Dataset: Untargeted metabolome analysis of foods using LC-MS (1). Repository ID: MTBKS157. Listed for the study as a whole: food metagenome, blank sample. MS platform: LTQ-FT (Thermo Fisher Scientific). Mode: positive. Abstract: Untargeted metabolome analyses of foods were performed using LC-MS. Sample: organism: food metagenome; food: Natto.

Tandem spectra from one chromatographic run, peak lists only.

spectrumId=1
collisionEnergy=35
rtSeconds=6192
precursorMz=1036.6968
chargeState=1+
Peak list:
  686.533 | 100
  685.388 | 79
  1019.763 | 77
  906.384 | 32
  1018.601 | 24
  924.681 | 22
  877.626 | 17
  878.534 | 13
  596.374 | 13
  660.538 | 12
  668.430 | 12
  597.382 | 12
  536.184 | 10
  923.784 | 9

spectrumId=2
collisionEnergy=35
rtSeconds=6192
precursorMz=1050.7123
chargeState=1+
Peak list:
  699.467 | 100
  700.501 | 61
  1033.728 | 56
  1032.605 | 29
  920.436 | 23
  937.573 | 19
  919.353 | 19
  455.345 | 18
  822.530 | 18
  938.715 | 17
  596.417 | 16
  823.513 | 16
  709.404 | 16
  806.369 | 12

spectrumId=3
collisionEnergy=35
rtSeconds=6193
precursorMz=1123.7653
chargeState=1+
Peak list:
  667.465 | 100
  642.568 | 73
  554.120 | 40

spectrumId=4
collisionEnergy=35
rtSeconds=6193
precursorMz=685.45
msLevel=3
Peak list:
  441.262 | 100
  554.298 | 77
  536.378 | 53
  455.245 | 42
  667.415 | 41
  423.246 | 32
  328.090 | 23
  395.358 | 22
  568.253 | 21
  572.385 | 21
  526.696 | 19
  326.129 | 14
  459.064 | 13
  413.397 | 13

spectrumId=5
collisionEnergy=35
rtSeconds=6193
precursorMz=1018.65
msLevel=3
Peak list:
  1000.482 | 100
  667.563 | 91
  905.679 | 79
  887.861 | 74
  774.448 | 44
  859.693 | 42
  788.281 | 37
  789.734 | 35
  790.586 | 33
  560.369 | 32
  933.640 | 29
  775.393 | 26
  659.085 | 24
  659.714 | 20

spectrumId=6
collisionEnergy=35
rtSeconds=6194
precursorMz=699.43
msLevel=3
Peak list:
  455.292 | 100
  568.308 | 63
  437.303 | 42
  681.561 | 28
  342.029 | 25
  473.393 | 24
  550.039 | 19
  227.043 | 18
  540.246 | 16
  408.891 | 16
  360.282 | 15
  410.554 | 12
  523.534 | 11
  340.230 | 9

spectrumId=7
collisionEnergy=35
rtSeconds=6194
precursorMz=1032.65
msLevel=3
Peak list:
  681.509 | 100
  901.570 | 84
  1014.638 | 73
  873.700 | 62
  919.468 | 58
  804.727 | 50
  673.326 | 46
  822.537 | 34
  578.147 | 33
  560.226 | 32
  788.764 | 26
  1004.931 | 24
  806.361 | 18
  437.417 | 18

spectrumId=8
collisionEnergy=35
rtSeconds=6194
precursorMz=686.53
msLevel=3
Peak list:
  442.418 | 100
  441.411 | 51
  668.630 | 41
  555.533 | 40
  460.159 | 35
  554.831 | 29
  282.261 | 21
  424.141 | 21
  247.732 | 17
  459.363 | 16
  396.428 | 16
  456.565 | 15
  328.003 | 15
  228.214 | 14

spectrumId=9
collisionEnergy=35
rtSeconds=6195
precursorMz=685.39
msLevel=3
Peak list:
  441.136 | 100
  554.222 | 60
  422.978 | 43
  509.460 | 22
  395.356 | 21
  572.279 | 18
  455.413 | 15
  508.267 | 15
  536.155 | 13
  328.130 | 11
  667.557 | 10
  226.773 | 8
  413.252 | 8
  507.363 | 7

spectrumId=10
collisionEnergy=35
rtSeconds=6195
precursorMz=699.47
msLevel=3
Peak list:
  455.271 | 100
  568.368 | 79
  681.449 | 45
  437.272 | 21
  550.236 | 20
  409.263 | 13
  341.865 | 11
  227.237 | 11
  325.057 | 10
  540.531 | 9
  522.359 | 9
  586.500 | 8
  473.371 | 7
  229.004 | 7

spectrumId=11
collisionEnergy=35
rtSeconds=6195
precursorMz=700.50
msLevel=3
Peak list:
  455.237 | 100
  569.408 | 63
  456.297 | 50
  437.251 | 34
  682.640 | 29
  568.306 | 29
  227.029 | 27
  473.292 | 19
  409.267 | 18
  522.179 | 16
  523.205 | 16
  341.970 | 16
  681.540 | 16
  550.479 | 15

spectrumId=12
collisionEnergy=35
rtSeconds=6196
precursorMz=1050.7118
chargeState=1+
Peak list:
  699.479 | 100
  1033.737 | 44
  700.465 | 43
  1032.648 | 37
  596.317 | 23
  919.633 | 23
  938.625 | 20
  937.592 | 17
  455.283 | 15
  920.584 | 14
  709.496 | 11
  892.573 | 10
  568.357 | 10
  822.488 | 10

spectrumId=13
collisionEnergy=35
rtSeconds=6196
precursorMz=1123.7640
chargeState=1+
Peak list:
  891.419 | 100
  794.971 | 54
  754.529 | 18

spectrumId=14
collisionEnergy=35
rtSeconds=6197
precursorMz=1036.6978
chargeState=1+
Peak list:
  685.466 | 100
  1018.734 | 39
  905.522 | 29
  923.589 | 23
  596.472 | 21
  877.376 | 18
  695.357 | 16
  441.318 | 13
  808.401 | 12
  810.261 | 12
  554.377 | 12
  667.591 | 11
  483.222 | 11
  1018.084 | 11

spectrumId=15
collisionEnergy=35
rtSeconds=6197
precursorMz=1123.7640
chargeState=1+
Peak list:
  1106.601 | 100
  1036.733 | 96
  694.992 | 46

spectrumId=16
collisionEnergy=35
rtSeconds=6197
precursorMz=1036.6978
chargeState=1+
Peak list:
  686.342 | 100
  685.385 | 77
  1019.582 | 75
  597.308 | 46
  906.596 | 42
  924.594 | 38
  809.535 | 34
  596.456 | 23
  877.815 | 21
  678.379 | 16
  483.327 | 16
  923.646 | 16
  555.450 | 15
  695.445 | 14

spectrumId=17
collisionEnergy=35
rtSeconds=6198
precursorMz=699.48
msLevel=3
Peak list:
  455.214 | 100
  568.305 | 73
  437.194 | 54
  342.045 | 33
  409.257 | 28
  681.396 | 24
  473.226 | 21
  550.375 | 21
  340.338 | 13
  453.175 | 11
  540.274 | 8
  465.431 | 8
  427.361 | 7
  523.604 | 6

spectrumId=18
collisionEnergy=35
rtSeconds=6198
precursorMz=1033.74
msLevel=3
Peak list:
  1015.673 | 100
  674.318 | 78
  902.444 | 59
  682.615 | 55
  805.726 | 52
  920.543 | 32
  506.461 | 25
  790.555 | 24
  761.527 | 23
  560.080 | 21
  873.566 | 21
  637.776 | 21
  874.404 | 19
  760.345 | 17

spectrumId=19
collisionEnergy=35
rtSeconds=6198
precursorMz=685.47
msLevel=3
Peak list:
  554.228 | 100
  441.226 | 94
  422.964 | 52
  395.248 | 41
  508.175 | 40
  536.260 | 32
  649.470 | 29
  459.332 | 27
  667.359 | 23
  328.017 | 22
  526.248 | 20
  360.147 | 14
  639.475 | 13
  549.960 | 10

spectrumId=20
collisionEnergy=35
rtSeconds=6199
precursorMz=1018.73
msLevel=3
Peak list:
  667.383 | 100
  761.519 | 44
  676.751 | 44
  715.777 | 37
  695.268 | 35
  774.173 | 26
  859.396 | 20
  756.730 | 20
  842.499 | 19
  572.249 | 19
  464.931 | 18
  991.040 | 17
  643.181 | 15
  536.441 | 15

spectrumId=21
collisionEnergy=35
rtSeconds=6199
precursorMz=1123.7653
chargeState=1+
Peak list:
  525.004 | 100
  720.621 | 31

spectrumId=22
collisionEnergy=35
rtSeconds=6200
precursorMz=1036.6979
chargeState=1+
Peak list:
  685.508 | 100
  1018.592 | 63
  905.579 | 35
  923.720 | 23
  596.409 | 18
  877.570 | 14
  808.611 | 11
  792.432 | 11
  441.310 | 11
  695.489 | 11
  667.659 | 10
  671.523 | 9
  554.392 | 9
  483.339 | 8

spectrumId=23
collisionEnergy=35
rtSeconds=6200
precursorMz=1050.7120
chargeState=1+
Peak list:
  700.540 | 100
  701.538 | 65
  1034.761 | 63
  699.634 | 41
  710.493 | 26
  920.607 | 26
  1033.484 | 21
  921.654 | 19
  597.452 | 18
  824.550 | 18
  807.520 | 15
  939.706 | 14
  893.497 | 14
  456.207 | 14

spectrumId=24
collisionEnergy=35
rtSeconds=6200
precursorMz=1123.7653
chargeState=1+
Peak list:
  641.831 | 100
  800.251 | 52
  1050.821 | 38
  1036.768 | 24

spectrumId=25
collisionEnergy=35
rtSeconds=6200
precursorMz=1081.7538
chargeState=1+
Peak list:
  1023.793 | 100
  1023.165 | 62
  1046.766 | 13
  1005.601 | 11
  1061.242 | 10
  924.312 | 10
  843.271 | 9
  521.156 | 8
  950.467 | 7
  947.193 | 7
  670.814 | 6
  1063.708 | 6
  730.819 | 4
  537.208 | 4

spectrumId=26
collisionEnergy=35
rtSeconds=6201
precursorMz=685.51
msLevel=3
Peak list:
  536.389 | 100
  441.218 | 84
  554.247 | 73
  395.412 | 45
  667.623 | 42
  455.223 | 32
  423.281 | 31
  325.867 | 24
  622.064 | 23
  508.451 | 21
  229.056 | 18
  572.401 | 12
  483.726 | 11
  199.269 | 9

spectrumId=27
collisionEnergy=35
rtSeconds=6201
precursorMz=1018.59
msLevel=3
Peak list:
  887.382 | 100
  667.620 | 69
  1000.826 | 49
  774.466 | 41
  649.401 | 33
  677.487 | 30
  832.370 | 29
  469.406 | 27
  931.611 | 25
  788.568 | 25
  522.444 | 21
  578.303 | 20
  901.658 | 19
  990.937 | 17

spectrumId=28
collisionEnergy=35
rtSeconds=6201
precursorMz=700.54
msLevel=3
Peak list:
  455.265 | 100
  456.381 | 69
  682.532 | 65
  569.423 | 54
  437.351 | 29
  473.590 | 27
  664.430 | 23
  438.272 | 21
  541.606 | 21
  343.023 | 20
  654.583 | 18
  427.066 | 18
  550.943 | 17
  410.662 | 16

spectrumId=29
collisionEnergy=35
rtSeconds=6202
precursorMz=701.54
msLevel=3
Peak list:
  683.626 | 100
  457.285 | 97
  456.555 | 48
  411.560 | 47
  552.443 | 44
  455.511 | 44
  409.396 | 40
  437.157 | 33
  523.987 | 33
  326.091 | 29
  229.243 | 28
  570.391 | 27
  682.509 | 25
  542.117 | 25

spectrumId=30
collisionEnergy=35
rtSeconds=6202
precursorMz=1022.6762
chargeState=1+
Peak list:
  671.480 | 100
  1004.573 | 57
  923.509 | 23
  695.535 | 16
  891.509 | 16
  863.434 | 13
  653.436 | 12
  794.536 | 11
  792.406 | 11
  596.276 | 10
  441.341 | 9
  905.435 | 6
  554.394 | 6
  483.301 | 6

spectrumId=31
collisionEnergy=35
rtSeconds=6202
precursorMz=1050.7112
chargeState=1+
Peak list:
  700.471 | 100
  701.516 | 80
  1034.719 | 76
  699.468 | 47
  939.677 | 47
  921.679 | 46
  1033.834 | 33
  597.378 | 27
  938.497 | 24
  920.687 | 23
  484.281 | 22
  598.406 | 22
  893.468 | 20
  824.619 | 19

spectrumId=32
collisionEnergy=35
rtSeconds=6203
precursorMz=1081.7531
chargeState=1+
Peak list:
  376.355 | 100
  993.940 | 62
  1013.318 | 49

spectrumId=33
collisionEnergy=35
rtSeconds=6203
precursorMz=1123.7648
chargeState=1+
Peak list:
  1105.974 | 100

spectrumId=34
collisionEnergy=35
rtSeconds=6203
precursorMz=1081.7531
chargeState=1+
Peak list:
  1064.755 | 100
  754.707 | 27
  1024.793 | 18
  1023.623 | 11
  698.925 | 9
  574.724 | 8
  993.901 | 5
  749.880 | 5
  823.450 | 5
  937.848 | 4
  730.403 | 3
  1048.378 | 3
  628.819 | 3
  486.856 | 3

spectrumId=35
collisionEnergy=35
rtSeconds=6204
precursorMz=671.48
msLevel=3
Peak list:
  441.262 | 100
  554.269 | 50
  653.391 | 29
  508.093 | 20
  536.292 | 20
  455.212 | 19
  423.202 | 18
  445.327 | 16
  395.183 | 14
  328.191 | 13
  346.205 | 11
  635.448 | 10
  522.308 | 9
  526.315 | 9

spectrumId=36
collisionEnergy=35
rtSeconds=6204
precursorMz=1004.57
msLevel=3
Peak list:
  653.495 | 100
  986.480 | 58
  845.453 | 45
  774.362 | 44
  776.573 | 29
  887.620 | 23
  659.613 | 18
  873.572 | 17
  976.611 | 17
  775.281 | 16
  905.557 | 16
  695.233 | 15
  746.615 | 13
  677.392 | 13

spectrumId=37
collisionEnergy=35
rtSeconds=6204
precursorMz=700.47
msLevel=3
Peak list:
  455.343 | 100
  437.995 | 65
  682.425 | 64
  568.344 | 45
  456.281 | 32
  245.484 | 26
  569.459 | 26
  473.577 | 24
  228.046 | 22
  341.152 | 18
  437.057 | 17
  523.253 | 17
  410.263 | 17
  550.190 | 16

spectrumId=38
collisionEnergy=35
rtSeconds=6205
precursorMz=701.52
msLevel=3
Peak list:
  457.333 | 100
  456.471 | 97
  455.068 | 65
  524.615 | 53
  570.454 | 43
  228.295 | 38
  569.522 | 35
  682.196 | 33
  474.269 | 32
  361.429 | 28
  523.886 | 26
  653.591 | 26
  428.255 | 21
  426.294 | 19

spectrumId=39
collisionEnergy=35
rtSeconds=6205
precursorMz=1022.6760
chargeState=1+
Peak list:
  671.508 | 100
  1004.566 | 57
  923.534 | 19
  891.390 | 17
  695.395 | 16
  863.498 | 15
  596.327 | 13
  441.352 | 11
  653.418 | 10
  794.576 | 8
  554.337 | 7
  792.408 | 6
  986.573 | 6
  483.166 | 5

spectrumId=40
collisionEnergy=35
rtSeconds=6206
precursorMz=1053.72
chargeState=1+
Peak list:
  1035.628 | 100
  701.474 | 64
  700.624 | 60
  922.536 | 56
  940.680 | 35
  921.671 | 34
  702.469 | 27
  699.495 | 25
  939.739 | 25
  894.054 | 22
  598.155 | 14
  711.754 | 14
  484.091 | 12
  683.587 | 12

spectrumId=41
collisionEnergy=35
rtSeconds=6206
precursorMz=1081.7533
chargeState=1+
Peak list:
  460.463 | 100
  1023.409 | 51
  916.174 | 48
  1045.565 | 47
  709.250 | 17

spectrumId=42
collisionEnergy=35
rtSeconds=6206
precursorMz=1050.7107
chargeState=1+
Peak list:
  700.461 | 100
  1034.696 | 83
  701.466 | 75
  921.513 | 43
  699.487 | 38
  939.577 | 36
  1034.001 | 32
  597.376 | 26
  920.416 | 26
  893.454 | 26
  711.339 | 22
  596.379 | 20
  823.668 | 18
  456.353 | 16

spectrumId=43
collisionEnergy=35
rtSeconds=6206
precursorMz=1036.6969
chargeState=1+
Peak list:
  686.551 | 100
  685.455 | 84
  1019.709 | 74
  906.551 | 26
  924.493 | 24
  1018.788 | 19
  878.604 | 18
  923.244 | 14
  596.498 | 13
  597.431 | 12
  695.438 | 12
  441.273 | 10
  554.382 | 10
  696.536 | 10

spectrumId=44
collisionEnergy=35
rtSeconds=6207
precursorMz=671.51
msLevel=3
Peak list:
  441.298 | 100
  554.339 | 50
  653.405 | 31
  423.253 | 26
  328.222 | 25
  536.229 | 23
  508.249 | 22
  526.411 | 16
  395.129 | 15
  455.242 | 15
  227.158 | 11
  445.299 | 11
  509.307 | 11
  522.393 | 11

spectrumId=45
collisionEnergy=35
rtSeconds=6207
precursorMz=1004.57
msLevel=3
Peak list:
  986.532 | 100
  653.543 | 83
  845.472 | 70
  776.389 | 55
  891.448 | 35
  905.627 | 34
  560.271 | 34
  659.108 | 33
  774.308 | 27
  873.442 | 26
  447.095 | 25
  465.229 | 22
  578.369 | 21
  976.836 | 19

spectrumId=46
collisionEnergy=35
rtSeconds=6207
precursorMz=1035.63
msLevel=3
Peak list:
  684.611 | 100
  791.410 | 92
  904.746 | 86
  288.951 | 81
  948.582 | 74
  901.861 | 73
  1017.991 | 47
  1008.051 | 33
  675.708 | 32
  394.880 | 31
  447.107 | 27
  563.572 | 25
  464.969 | 20
  483.007 | 19

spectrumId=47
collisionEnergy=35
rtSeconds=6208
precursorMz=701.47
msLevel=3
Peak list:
  457.163 | 100
  456.227 | 78
  434.747 | 52
  438.836 | 46
  441.513 | 45
  683.563 | 41
  570.632 | 34
  343.106 | 30
  297.500 | 26
  202.039 | 25
  552.142 | 24
  525.756 | 21
  569.525 | 19
  525.055 | 18

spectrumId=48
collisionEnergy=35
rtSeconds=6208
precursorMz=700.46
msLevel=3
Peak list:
  455.361 | 100
  456.375 | 70
  569.557 | 60
  568.498 | 46
  436.996 | 45
  473.337 | 36
  682.543 | 33
  551.260 | 23
  681.464 | 21
  342.369 | 19
  227.054 | 19
  409.128 | 18
  522.920 | 18
  438.162 | 16

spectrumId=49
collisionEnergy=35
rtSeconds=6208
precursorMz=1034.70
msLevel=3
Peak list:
  1016.845 | 100
  682.571 | 63
  903.587 | 55
  728.676 | 53
  806.714 | 52
  921.737 | 44
  920.568 | 42
  787.112 | 32
  579.326 | 32
  694.254 | 29
  439.111 | 28
  692.462 | 28
  565.543 | 28
  442.167 | 28

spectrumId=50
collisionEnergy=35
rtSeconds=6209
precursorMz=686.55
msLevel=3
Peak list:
  442.325 | 100
  537.456 | 57
  441.115 | 41
  424.127 | 36
  555.304 | 29
  668.414 | 28
  509.280 | 28
  510.420 | 27
  536.215 | 22
  554.209 | 15
  423.404 | 12
  623.586 | 11
  328.238 | 10
  573.319 | 9

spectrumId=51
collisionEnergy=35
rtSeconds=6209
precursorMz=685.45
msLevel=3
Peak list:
  441.335 | 100
  554.355 | 43
  423.100 | 23
  459.311 | 23
  667.470 | 23
  395.174 | 18
  455.179 | 18
  536.329 | 17
  526.576 | 15
  508.187 | 14
  342.138 | 12
  227.189 | 11
  328.110 | 9
  360.246 | 7

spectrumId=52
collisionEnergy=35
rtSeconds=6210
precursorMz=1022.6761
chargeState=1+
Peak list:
  671.516 | 100
  1004.555 | 58
  923.618 | 17
  695.443 | 16
  891.616 | 14
  863.425 | 13
  653.395 | 11
  441.349 | 11
  794.577 | 10
  792.490 | 10
  596.305 | 9
  685.477 | 7
  554.300 | 7
  905.509 | 6

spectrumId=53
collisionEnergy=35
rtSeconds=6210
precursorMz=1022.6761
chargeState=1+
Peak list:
  671.441 | 100
  672.528 | 92
  1005.737 | 74
  1004.749 | 47
  924.588 | 25
  441.239 | 18
  695.352 | 18
  864.386 | 18
  892.477 | 17
  923.545 | 15
  653.464 | 15
  891.459 | 14
  696.383 | 13
  654.476 | 13

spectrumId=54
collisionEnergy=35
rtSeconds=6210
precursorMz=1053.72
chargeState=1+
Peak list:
  701.456 | 100
  1035.629 | 71
  700.408 | 50
  702.507 | 33
  922.667 | 27
  940.682 | 26
  1034.909 | 21
  921.689 | 19
  712.519 | 16
  699.399 | 15
  597.286 | 15
  598.318 | 15
  711.487 | 15
  682.611 | 13

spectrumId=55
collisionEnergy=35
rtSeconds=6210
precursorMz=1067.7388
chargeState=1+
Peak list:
  1009.640 | 100
  1048.708 | 79
  935.339 | 53
  1049.883 | 45
  1008.449 | 40
  701.548 | 38
  839.540 | 36
  938.495 | 36
  1032.630 | 33
  686.376 | 30
  951.818 | 29
  947.986 | 28
  775.656 | 27
  782.722 | 25

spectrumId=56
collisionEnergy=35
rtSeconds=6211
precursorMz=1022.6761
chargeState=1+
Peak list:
  672.433 | 100
  1006.636 | 79
  673.508 | 55
  1005.769 | 50
  671.396 | 37
  925.588 | 28
  893.550 | 27
  696.449 | 21
  892.469 | 20
  924.492 | 19
  865.492 | 17
  864.666 | 17
  597.356 | 16
  697.356 | 16

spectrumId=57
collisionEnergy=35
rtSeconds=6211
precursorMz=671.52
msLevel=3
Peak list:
  441.350 | 100
  554.324 | 64
  653.472 | 33
  423.180 | 26
  395.246 | 22
  536.242 | 18
  326.201 | 16
  508.052 | 14
  526.413 | 14
  445.201 | 12
  455.187 | 11
  522.187 | 11
  540.412 | 11
  328.204 | 10

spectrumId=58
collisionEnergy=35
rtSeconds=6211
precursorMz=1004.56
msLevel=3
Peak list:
  653.587 | 100
  986.429 | 50
  776.607 | 40
  905.635 | 38
  659.297 | 38
  845.744 | 28
  792.683 | 25
  677.520 | 24
  483.319 | 22
  532.574 | 18
  774.258 | 18
  775.534 | 17
  635.750 | 17
  560.157 | 17

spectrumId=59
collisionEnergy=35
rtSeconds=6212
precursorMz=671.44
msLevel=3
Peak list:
  441.366 | 100
  554.445 | 70
  455.223 | 40
  423.168 | 34
  653.603 | 30
  395.096 | 28
  509.148 | 21
  445.229 | 19
  536.106 | 18
  507.957 | 17
  227.006 | 17
  526.347 | 15
  346.279 | 12
  540.442 | 12

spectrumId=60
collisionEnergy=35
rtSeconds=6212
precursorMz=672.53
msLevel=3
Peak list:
  442.278 | 100
  441.279 | 79
  555.351 | 50
  654.366 | 46
  328.231 | 22
  456.563 | 22
  536.165 | 20
  424.288 | 18
  423.273 | 17
  281.222 | 16
  395.287 | 12
  454.953 | 12
  329.341 | 11
  414.138 | 10

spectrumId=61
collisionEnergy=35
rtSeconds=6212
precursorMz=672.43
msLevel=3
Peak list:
  555.279 | 100
  442.373 | 73
  396.165 | 32
  523.152 | 28
  328.101 | 25
  227.987 | 21
  654.561 | 21
  395.231 | 20
  445.242 | 20
  441.219 | 19
  508.416 | 16
  281.213 | 12
  537.375 | 12
  424.192 | 12

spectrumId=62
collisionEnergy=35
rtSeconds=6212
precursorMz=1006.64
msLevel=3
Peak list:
  776.651 | 100
  847.624 | 63
  889.602 | 58
  448.181 | 51
  775.514 | 50
  893.280 | 48
  988.522 | 44
  562.512 | 43
  534.771 | 40
  654.590 | 38
  875.486 | 36
  660.384 | 35
  655.342 | 34
  418.537 | 31

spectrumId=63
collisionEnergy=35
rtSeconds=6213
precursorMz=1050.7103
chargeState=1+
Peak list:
  699.543 | 100
  1032.660 | 63
  919.523 | 30
  937.580 | 21
  596.408 | 18
  822.498 | 15
  709.417 | 12
  891.519 | 12
  568.437 | 11
  455.316 | 11
  806.483 | 9
  681.411 | 9
  578.302 | 7
  483.238 | 7

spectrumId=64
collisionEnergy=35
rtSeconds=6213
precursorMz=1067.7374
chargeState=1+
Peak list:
  1049.930 | 100
  357.123 | 100

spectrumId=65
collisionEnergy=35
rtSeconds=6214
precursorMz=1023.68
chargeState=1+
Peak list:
  1005.698 | 100
  671.438 | 96
  672.500 | 58
  685.502 | 40
  1004.559 | 40
  686.527 | 30
  892.477 | 30
  864.478 | 27
  924.613 | 27
  891.429 | 21
  696.411 | 20
  695.337 | 18
  582.382 | 18
  441.242 | 18

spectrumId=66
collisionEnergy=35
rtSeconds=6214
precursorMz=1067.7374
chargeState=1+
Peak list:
  703.375 | 100
  824.521 | 78
  717.400 | 64
  900.892 | 62
  479.236 | 52
  1050.465 | 48
  881.018 | 43
  459.274 | 41
  910.964 | 38
  586.684 | 32
  697.033 | 31
  930.678 | 28
  441.352 | 24
  699.736 | 18

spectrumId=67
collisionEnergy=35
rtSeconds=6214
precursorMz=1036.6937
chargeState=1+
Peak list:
  686.515 | 100
  1019.599 | 69
  685.504 | 61
  906.552 | 30
  1020.690 | 26
  878.515 | 19
  687.524 | 19
  924.553 | 19
  597.350 | 19
  696.455 | 12
  809.523 | 11
  596.337 | 10
  905.703 | 10
  907.501 | 10

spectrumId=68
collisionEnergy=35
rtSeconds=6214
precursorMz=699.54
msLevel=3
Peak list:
  455.217 | 100
  568.365 | 54
  681.369 | 29
  522.177 | 27
  540.490 | 23
  342.150 | 23
  437.290 | 20
  550.115 | 20
  227.121 | 17
  360.355 | 15
  586.480 | 14
  409.048 | 14
  473.305 | 12
  296.132 | 11

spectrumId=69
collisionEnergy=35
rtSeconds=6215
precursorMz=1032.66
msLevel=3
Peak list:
  681.525 | 100
  873.327 | 60
  919.572 | 56
  1014.563 | 28
  806.734 | 26
  1004.530 | 26
  788.315 | 24
  804.556 | 23
  560.223 | 23
  673.325 | 19
  901.515 | 18
  419.325 | 17
  447.176 | 17
  568.538 | 16

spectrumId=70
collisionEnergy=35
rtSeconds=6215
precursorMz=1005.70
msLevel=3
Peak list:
  874.408 | 100
  987.613 | 83
  668.643 | 57
  892.750 | 51
  775.504 | 50
  776.661 | 49
  777.404 | 48
  622.284 | 47
  846.661 | 39
  561.323 | 39
  297.203 | 37
  891.824 | 36
  860.139 | 35
  986.575 | 31

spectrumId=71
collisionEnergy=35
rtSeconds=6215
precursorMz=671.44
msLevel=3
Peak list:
  441.330 | 100
  395.110 | 30
  653.426 | 29
  554.319 | 21
  526.427 | 16
  536.125 | 15
  522.344 | 12
  635.533 | 11
  509.288 | 11
  328.298 | 10
  229.275 | 10
  455.241 | 8
  538.401 | 7
  295.959 | 7

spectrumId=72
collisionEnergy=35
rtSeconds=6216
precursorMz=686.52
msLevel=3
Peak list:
  442.366 | 100
  441.298 | 48
  555.344 | 38
  668.587 | 23
  508.706 | 20
  554.317 | 16
  360.252 | 14
  396.382 | 14
  229.096 | 12
  456.023 | 12
  537.267 | 12
  536.377 | 11
  640.229 | 11
  527.188 | 11

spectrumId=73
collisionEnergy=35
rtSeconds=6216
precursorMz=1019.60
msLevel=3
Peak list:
  668.589 | 100
  1001.648 | 69
  906.529 | 69
  667.514 | 37
  905.781 | 37
  660.520 | 36
  761.917 | 22
  791.623 | 22
  888.571 | 21
  984.678 | 20
  578.173 | 19
  932.604 | 17
  860.500 | 16
  678.435 | 11

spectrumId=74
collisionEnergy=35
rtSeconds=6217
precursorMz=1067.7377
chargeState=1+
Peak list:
  686.328 | 100
  980.922 | 79
  511.688 | 70
  756.858 | 61
  907.482 | 56
  838.038 | 50
  653.746 | 47
  842.544 | 46
  935.559 | 43
  823.472 | 40
  916.183 | 37
  984.942 | 37
  539.505 | 36
  365.696 | 34

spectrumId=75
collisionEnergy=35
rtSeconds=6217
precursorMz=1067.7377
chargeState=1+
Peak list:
  1040.946 | 100
  1050.045 | 60
  901.204 | 58
  810.896 | 42

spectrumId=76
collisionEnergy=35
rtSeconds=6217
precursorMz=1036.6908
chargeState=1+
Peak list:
  686.482 | 100
  1020.686 | 83
  685.536 | 77
  687.543 | 74
  1019.584 | 64
  907.591 | 31
  906.459 | 26
  925.625 | 24
  924.501 | 20
  597.432 | 19
  696.481 | 18
  878.655 | 17
  668.497 | 16
  809.488 | 15

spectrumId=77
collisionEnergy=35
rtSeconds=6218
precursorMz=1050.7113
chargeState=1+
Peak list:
  699.490 | 100
  1032.592 | 46
  919.613 | 44
  596.442 | 21
  891.244 | 20
  709.360 | 17
  822.408 | 17
  578.215 | 15
  681.510 | 15
  937.865 | 14
  1022.602 | 13
  568.345 | 12
  673.375 | 8
  691.509 | 8

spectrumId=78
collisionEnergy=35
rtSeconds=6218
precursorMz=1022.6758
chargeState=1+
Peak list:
  686.514 | 100
  1005.623 | 91
  685.387 | 91
  671.450 | 54
  892.525 | 46
  1004.814 | 37
  910.540 | 36
  672.455 | 33
  864.489 | 26
  582.420 | 26
  795.571 | 23
  863.546 | 23
  891.477 | 20
  682.448 | 20

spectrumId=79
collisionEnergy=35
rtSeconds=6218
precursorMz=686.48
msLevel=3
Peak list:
  442.229 | 100
  441.341 | 80
  668.401 | 76
  555.415 | 62
  537.129 | 30
  460.230 | 30
  328.334 | 24
  281.293 | 20
  509.808 | 19
  527.337 | 18
  456.172 | 18
  229.052 | 17
  413.672 | 16
  395.220 | 15

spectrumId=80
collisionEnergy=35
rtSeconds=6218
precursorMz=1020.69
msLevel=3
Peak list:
  1002.441 | 100
  668.100 | 54
  668.762 | 50
  791.078 | 48
  660.588 | 39
  669.641 | 37
  907.498 | 31
  889.672 | 31
  887.469 | 31
  791.925 | 25
  560.022 | 23
  466.231 | 23
  903.679 | 23
  879.814 | 22

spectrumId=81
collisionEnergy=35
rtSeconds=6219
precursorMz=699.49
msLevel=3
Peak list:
  455.251 | 100
  568.419 | 87
  409.561 | 52
  437.262 | 44
  681.713 | 33
  586.215 | 32
  459.736 | 18
  481.223 | 18
  522.160 | 17
  550.365 | 17
  359.917 | 16
  635.541 | 15
  441.607 | 12
  342.150 | 11

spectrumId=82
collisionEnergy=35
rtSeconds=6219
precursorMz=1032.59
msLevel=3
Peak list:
  564.378 | 100
  919.799 | 92
  883.586 | 83
  1004.772 | 56
  804.655 | 55
  881.580 | 53
  843.714 | 38
  387.056 | 31
  874.659 | 24
  370.408 | 24
  1003.477 | 19

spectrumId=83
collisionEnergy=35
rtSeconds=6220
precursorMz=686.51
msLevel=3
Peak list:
  442.374 | 100
  537.385 | 71
  555.399 | 50
  573.349 | 45
  554.338 | 42
  329.304 | 38
  460.477 | 34
  632.702 | 29
  423.323 | 26
  668.446 | 26
  361.122 | 24
  201.218 | 23
  456.083 | 21
  623.501 | 21

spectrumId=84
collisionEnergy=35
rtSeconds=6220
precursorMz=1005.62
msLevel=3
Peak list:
  987.401 | 100
  846.361 | 81
  668.525 | 75
  777.682 | 56
  653.782 | 46
  667.352 | 36
  664.343 | 28
  918.858 | 27
  437.120 | 26
  874.770 | 23
  645.734 | 19
  959.667 | 19
  420.100 | 17
  779.423 | 16

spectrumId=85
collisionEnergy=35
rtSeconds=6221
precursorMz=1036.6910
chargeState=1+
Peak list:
  685.447 | 100
  1018.565 | 53
  905.649 | 17
  923.588 | 16
  596.416 | 12
  877.464 | 10
  667.550 | 10
  441.342 | 9
  808.569 | 9
  695.398 | 9
  554.340 | 8
  887.399 | 5
  677.565 | 5
  578.338 | 5

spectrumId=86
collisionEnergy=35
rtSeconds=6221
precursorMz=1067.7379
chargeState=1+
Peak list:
  840.565 | 100
  717.182 | 25
  1010.392 | 21
  685.594 | 18
  703.419 | 15
  937.307 | 15
  572.451 | 14
  824.326 | 13
  505.260 | 13
  978.269 | 11
  699.559 | 8

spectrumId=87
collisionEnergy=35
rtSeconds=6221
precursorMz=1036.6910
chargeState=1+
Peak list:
  686.486 | 100
  1020.627 | 77
  685.543 | 66
  687.558 | 64
  1019.668 | 33
  906.519 | 21
  907.631 | 20
  878.562 | 19
  597.327 | 18
  925.651 | 17
  924.602 | 16
  598.337 | 13
  810.654 | 12
  696.504 | 11

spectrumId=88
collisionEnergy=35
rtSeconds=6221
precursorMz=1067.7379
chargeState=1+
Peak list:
  1051.180 | 100
  674.377 | 33
  704.576 | 28
  686.687 | 27
  910.912 | 18
  450.476 | 12
  989.633 | 10
  812.355 | 9

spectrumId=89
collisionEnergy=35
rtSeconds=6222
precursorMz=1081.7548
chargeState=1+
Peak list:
  807.794 | 100
  740.485 | 78
  1047.024 | 68
  508.171 | 55
  836.475 | 37
  819.014 | 35
  974.887 | 32
  676.520 | 18

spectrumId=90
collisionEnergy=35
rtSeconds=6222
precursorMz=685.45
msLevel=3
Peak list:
  441.320 | 100
  554.358 | 56
  536.326 | 30
  508.179 | 25
  667.496 | 21
  423.313 | 20
  227.084 | 16
  455.155 | 15
  395.220 | 14
  328.184 | 14
  526.510 | 13
  459.216 | 11
  572.378 | 10
  342.239 | 9

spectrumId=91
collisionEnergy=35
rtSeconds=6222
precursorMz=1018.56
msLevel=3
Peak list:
  667.424 | 100
  887.436 | 46
  905.525 | 45
  1000.590 | 39
  859.490 | 31
  877.568 | 26
  560.116 | 24
  990.743 | 24
  677.529 | 22
  578.353 | 18
  789.827 | 17
  774.623 | 16
  790.752 | 16
  931.705 | 16
